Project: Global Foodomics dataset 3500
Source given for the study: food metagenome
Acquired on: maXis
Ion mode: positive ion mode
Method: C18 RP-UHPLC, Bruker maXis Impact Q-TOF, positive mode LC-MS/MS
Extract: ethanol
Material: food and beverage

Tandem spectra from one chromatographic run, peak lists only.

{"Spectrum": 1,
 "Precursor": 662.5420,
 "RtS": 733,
 "msms": [[662.541, 999], [523.474, 308], [383.316, 283], [411.349, 247], [433.329, 233], [405.291, 213], [545.452, 144], [524.472, 97]]}

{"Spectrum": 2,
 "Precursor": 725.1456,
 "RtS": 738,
 "msms": [[725.147, 999], [685.439, 379], [661.536, 370], [686.442, 116], [709.482, 94], [709.820, 90], [624.508, 68], [625.518, 65], [662.548, 64], [721.495, 59], [601.507, 58], [723.494, 58], [452.308, 52]]}

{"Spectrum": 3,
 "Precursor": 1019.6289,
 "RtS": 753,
 "msms": [[1019.626, 999], [741.329, 408], [742.334, 171], [740.320, 167], [681.306, 96], [682.310, 48], [743.337, 44], [871.568, 14]]}

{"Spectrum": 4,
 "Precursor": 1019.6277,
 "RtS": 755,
 "msms": [[1019.627, 999], [741.327, 434], [740.322, 215], [742.331, 191], [681.307, 129], [682.312, 54], [743.334, 47], [872.588, 15]]}
